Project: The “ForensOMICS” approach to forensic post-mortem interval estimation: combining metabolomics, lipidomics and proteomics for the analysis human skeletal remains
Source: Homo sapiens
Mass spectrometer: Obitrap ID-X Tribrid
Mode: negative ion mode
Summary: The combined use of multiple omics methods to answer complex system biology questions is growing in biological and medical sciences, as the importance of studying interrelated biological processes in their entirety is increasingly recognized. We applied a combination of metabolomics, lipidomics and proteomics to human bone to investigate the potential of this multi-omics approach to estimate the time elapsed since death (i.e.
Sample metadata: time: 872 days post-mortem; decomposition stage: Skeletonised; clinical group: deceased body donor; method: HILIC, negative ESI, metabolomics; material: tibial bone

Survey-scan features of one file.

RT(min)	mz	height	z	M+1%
5.72	853.601	2.1e5	-	-
5.72	845.576	8.9e4	1	57
5.72	514.891	8.6e4	-	-
5.72	755.561	4.6e4	-	-
5.72	914.621	4.5e4	-	-
5.72	771.563	4.2e4	-	-
5.73	956.707	1.1e5	-	-
5.73	986.688	7.6e4	-	-
5.73	833.573	5.8e4	-	-
5.73	667.469	5.7e4	-	-
5.73	692.538	4.4e4	-	-
5.74	703.513	2.3e5	1	46
5.74	789.547	4.4e4	-	-
5.75	793.580	1.0e5	1	65
5.75	694.488	9.3e4	-	-
5.76	409.309	8.4e4	1	32
5.77	552.461	2.3e5	1	37
5.77	542.433	6.6e4	-	-
5.77	723.543	5.7e4	1	59
5.78	569.451	5.5e4	-	-
5.78	983.676	4.7e4	-	-
5.78	666.439	4.4e4	-	-
5.79	841.615	2.0e5	1	62
5.79	921.664	9.2e4	1	56
5.80	781.580	2.3e5	1	46
5.80	819.596	1.4e5	1	55
5.80	850.641	9.1e4	-	-
5.80	832.600	8.6e4	-	-
5.80	865.600	8.4e4	-	-
5.80	913.620	6.6e4	-	-
5.80	1063.726	6.5e4	-	-
5.80	804.568	5.7e4	-	-
5.80	791.564	5.6e4	-	-
5.80	944.669	5.5e4	-	-
5.80	817.580	4.5e4	-	-
5.81	957.664	6.4e4	1	62
5.82	780.568	1.6e5	-	-
5.83	867.617	9.9e4	-	-
5.83	833.649	9.7e4	1	57
5.83	803.564	9.3e4	-	-
5.83	665.498	6.0e4	-	-
5.84	517.298	4.2e4	-	-
5.85	667.513	4.6e4	-	-
5.86	732.548	5.9e4	-	-
5.87	897.626	1.4e5	-	-
5.87	668.472	8.7e4	-	-
5.87	896.612	7.1e4	-	-
5.87	697.408	4.6e4	-	-
5.88	1013.706	2.2e5	1	72
5.88	939.709	1.1e5	-	-
5.88	869.522	1.1e5	1	44
5.88	983.673	4.9e4	-	-
5.90	651.482	1.3e5	1	44
5.90	641.453	5.4e4	-	-
5.90	875.582	5.1e4	-	-
5.90	773.555	4.8e4	-	-
5.91	643.441	2.4e5	1	41
5.91	808.599	2.2e5	-	-
5.91	1039.724	1.5e5	-	-
5.91	970.685	1.4e5	-	-
5.91	898.628	9.0e4	-	-
5.91	738.558	4.7e4	-	-
5.91	691.511	4.6e4	-	-
5.92	740.574	8.7e4	-	-
5.92	894.634	5.5e4	-	-
5.93	369.157	1.4e5	-	-
5.93	745.548	1.2e5	1	50
5.93	725.555	6.5e4	-	-
5.94	808.637	1.3e5	1	24
5.94	872.606	6.9e4	-	-
5.95	739.570	1.6e5	-	-
5.95	831.596	1.3e5	-	-
5.95	673.515	1.2e5	-	-
5.95	645.485	9.1e4	1	50
5.95	871.598	6.7e4	-	-
5.96	969.681	2.4e5	-	-
5.96	1040.727	1.2e5	-	-
5.96	1044.698	4.8e4	-	-
5.97	729.529	1.5e5	1	48
5.98	667.469	8.1e4	-	-
5.98	639.482	1.7e5	1	42
5.98	753.583	1.2e5	1	47
5.98	694.488	1.1e5	1	36
5.98	1065.702	7.3e4	-	-
5.99	881.631	2.1e5	1	62
5.99	747.563	7.3e4	1	40
5.99	783.597	7.1e4	-	-
6.00	677.498	2.6e5	1	54
6.00	989.682	5.9e4	-	-
6.00	858.616	4.5e4	-	-
6.01	880.619	1.2e5	-	-
6.01	795.506	4.9e4	-	-
6.02	600.300	1.1e5	1	43
6.02	895.648	7.7e4	-	-
6.02	718.535	5.2e4	-	-
6.03	759.565	9.3e4	1	41
6.03	691.535	7.8e4	-	-
6.03	715.517	7.3e4	-	-
6.03	835.589	7.0e4	-	-
6.04	879.617	1.9e5	-	-
6.04	611.466	1.1e5	1	36
6.04	845.612	8.7e4	1	59
6.04	857.616	8.0e4	-	-
6.05	761.555	1.2e5	1	63
6.05	1046.716	7.6e4	-	-
6.05	747.539	6.9e4	-	-
6.05	1050.710	4.3e4	-	-
6.07	905.632	1.3e5	-	-
6.07	667.512	1.1e5	-	-
6.07	826.610	8.1e4	-	-
6.07	985.692	6.7e4	-	-
6.08	861.547	9.9e4	1	52
6.08	831.549	8.8e4	1	48
6.08	861.642	7.4e4	1	86
6.08	891.616	7.4e4	-	-
6.08	1091.719	6.9e4	-	-
6.08	776.573	6.7e4	-	-
6.08	712.480	5.8e4	-	-
6.08	1076.726	5.8e4	-	-
6.08	1047.689	5.0e4	-	-
6.09	598.503	2.0e5	1	46
6.09	615.494	6.9e4	-	-
6.09	588.474	6.1e4	-	-
6.10	802.588	7.2e4	-	-
6.11	1020.701	2.1e5	-	-
6.11	842.619	1.8e5	1	37
6.11	1136.652	7.7e4	1	66
6.11	1063.731	4.8e4	-	-
6.12	921.664	2.4e5	1	49
6.12	825.606	1.5e5	-	-
6.12	1075.723	7.6e4	-	-
6.12	859.588	7.4e4	1	63
6.12	922.612	6.8e4	-	-
6.12	794.616	6.5e4	-	-
6.12	650.367	5.5e4	-	-
6.13	661.479	1.2e5	1	43
6.13	1049.706	6.8e4	-	-
6.13	892.617	5.4e4	-	-
6.14	688.498	1.6e5	-	-
6.14	1092.722	5.1e4	-	-
6.14	1064.689	4.6e4	-	-
6.14	785.485	4.4e4	-	-
6.15	639.482	1.2e5	1	37
6.15	845.573	7.7e4	1	66
6.15	968.220	5.9e4	1	76
6.15	941.202	4.2e4	-	-
6.16	1019.699	2.6e5	-	-
6.16	985.676	1.2e5	-	-
6.16	744.552	6.4e4	-	-
6.16	1057.717	5.4e4	-	-
6.16	943.201	4.5e4	-	-
6.17	723.539	8.3e4	1	63
6.17	649.371	4.2e4	-	-
6.17	787.570	1.2e5	1	45
6.17	689.497	8.2e4	1	37
6.17	906.635	7.1e4	-	-
6.17	923.676	4.8e4	-	-
6.17	1032.703	4.5e4	-	-
6.18	875.622	1.5e5	-	-
6.18	440.887	5.0e4	-	-
6.18	1123.874	4.8e4	-	-
6.19	735.540	7.1e4	1	61
6.19	508.874	4.7e4	-	-
6.19	491.249	4.2e4	-	-
6.19	920.650	4.2e4	-	-
6.20	705.529	1.4e5	1	60
6.20	540.461	1.4e5	1	35
6.21	687.495	1.6e5	-	-
6.21	1048.691	4.4e4	-	-
6.22	1090.707	5.0e4	-	-
6.23	714.514	1.8e5	-	-
6.23	1012.693	1.7e5	-	-
6.23	699.529	1.6e5	-	-
6.23	378.916	1.4e5	-	-
6.23	945.665	1.2e5	-	-
6.23	1031.698	6.3e4	-	-
6.23	811.500	5.7e4	1	56
6.23	807.558	5.3e4	1	68
6.23	725.553	4.8e4	-	-
6.23	872.597	4.5e4	-	-
6.23	482.331	4.3e4	-	-
6.24	951.672	1.5e5	1	68
6.24	876.625	9.6e4	-	-
6.24	1063.686	6.3e4	-	-
6.24	493.461	1.4e5	1	26
6.24	741.549	5.2e4	-	-
6.24	890.639	4.7e4	-	-
6.25	445.258	1.5e5	-	-
6.25	601.409	5.4e4	-	-
6.25	841.598	4.7e4	-	-
6.25	362.939	4.5e4	-	-
6.26	946.667	5.6e4	-	-
6.26	923.641	5.5e4	-	-
6.27	801.586	1.0e5	-	-
6.27	667.510	7.3e4	1	44
6.27	869.631	6.2e4	1	76
6.27	726.385	6.1e4	-	-
6.27	1033.713	5.7e4	-	-
6.27	843.597	4.4e4	-	-
6.28	753.586	2.1e5	1	49
